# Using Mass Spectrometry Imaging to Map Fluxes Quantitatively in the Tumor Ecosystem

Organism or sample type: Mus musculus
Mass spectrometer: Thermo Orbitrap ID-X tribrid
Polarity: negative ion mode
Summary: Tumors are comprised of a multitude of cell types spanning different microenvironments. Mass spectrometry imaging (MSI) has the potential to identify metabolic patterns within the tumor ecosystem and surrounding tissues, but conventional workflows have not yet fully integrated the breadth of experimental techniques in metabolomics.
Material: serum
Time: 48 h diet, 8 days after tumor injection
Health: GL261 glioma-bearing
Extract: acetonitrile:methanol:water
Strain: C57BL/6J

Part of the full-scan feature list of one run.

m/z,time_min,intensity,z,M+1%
166.066,4.18,3.2e3,-,-
157.008,4.18,3.1e3,-,-
132.900,4.18,2.5e3,-,-
233.017,4.22,1.1e5,-,-
102.056,4.22,2.9e4,1,6
104.044,4.22,7.3e3,-,-
487.307,4.22,7.1e3,-,-
167.838,4.22,3.2e3,-,-
594.003,4.22,3.2e3,-,-
184.098,4.22,2.9e3,-,-
174.958,4.22,2.6e3,-,-
130.041,4.22,2.5e3,-,-
157.125,4.25,4.0e4,-,-
145.062,4.25,2.9e4,1,11
257.992,4.25,1.3e4,1,28
257.994,4.25,8.4e3,-,-
339.200,4.25,8.2e3,-,-
287.914,4.25,7.5e3,-,-
226.015,4.25,5.6e3,-,-
127.949,4.25,4.2e3,-,-
254.015,4.25,3.7e3,-,-
210.927,4.25,3.4e3,-,-
203.067,4.25,3.0e3,-,-
170.999,4.25,2.9e3,-,-
232.033,4.25,2.8e3,-,-
138.862,4.25,2.7e3,-,-
96.970,4.29,1.4e5,-,-
134.895,4.29,1.2e5,-,-
293.177,4.29,7.0e4,1,8
261.002,4.29,3.9e4,-,-
235.016,4.29,1.7e4,-,-
199.098,4.29,1.2e4,-,-
217.110,4.29,1.1e4,-,-
255.985,4.29,1.1e4,-,-
414.877,4.29,1.0e4,1,33
474.844,4.29,9.4e3,1,37
181.041,4.29,8.0e3,-,-
236.105,4.29,6.7e3,-,-
259.999,4.29,5.5e3,-,-
135.895,4.29,5.4e3,-,-
233.007,4.29,3.9e3,-,-
268.904,4.29,3.4e3,-,-
228.010,4.29,2.9e3,-,-
310.903,4.29,2.8e3,-,-
270.899,4.29,2.6e3,-,-
489.304,4.29,2.5e3,-,-
182.033,4.29,2.5e3,-,-
197.040,4.29,2.5e3,-,-
91.023,4.32,8.7e4,-,-
230.007,4.32,3.8e4,1,25
235.014,4.32,3.4e4,-,-
228.000,4.32,2.8e4,-,-
231.010,4.32,1.8e4,-,-
181.039,4.32,1.5e4,-,-
232.013,4.32,1.4e4,-,-
163.064,4.32,1.1e4,-,-
208.986,4.32,1.0e4,-,-
229.997,4.32,9.7e3,-,-
337.899,4.32,9.1e3,-,-
129.020,4.32,8.9e3,-,-
226.013,4.32,8.0e3,-,-
233.927,4.32,7.6e3,-,-
132.867,4.32,7.4e3,-,-
255.227,4.32,7.2e3,-,-
258.995,4.32,6.9e3,-,-
142.999,4.32,6.1e3,-,-
231.000,4.32,6.1e3,-,-
99.009,4.32,5.7e3,-,-
207.078,4.32,5.5e3,-,-
208.988,4.32,5.4e3,-,-
207.080,4.32,4.7e3,-,-
73.030,4.32,4.0e3,-,-
135.969,4.32,3.9e3,-,-
200.104,4.32,3.7e3,-,-
234.013,4.32,3.7e3,-,-
231.003,4.32,3.5e3,-,-
331.150,4.32,3.1e3,-,-
395.870,4.32,2.6e3,-,-
175.025,4.32,2.6e3,-,-
236.097,4.32,2.6e3,-,-
230.009,4.36,1.9e4,-,-
144.046,4.36,6.5e3,-,-
96.978,4.36,6.3e3,-,-
181.030,4.36,5.3e3,-,-
129.021,4.36,4.9e3,-,-
212.931,4.36,4.7e3,-,-
234.010,4.36,4.6e3,-,-
210.983,4.36,3.7e3,-,-
260.001,4.36,2.9e3,-,-
300.128,4.36,2.8e3,-,-
143.000,4.36,2.5e3,-,-
396.866,4.39,1.0e4,-,-
130.093,4.39,8.6e3,-,-
223.031,4.39,8.1e3,-,-
215.006,4.39,4.3e3,-,-
227.004,4.39,4.3e3,-,-
199.031,4.39,4.1e3,-,-
215.008,4.39,3.2e3,-,-
277.016,4.43,2.3e4,-,-
223.028,4.43,1.5e4,-,-
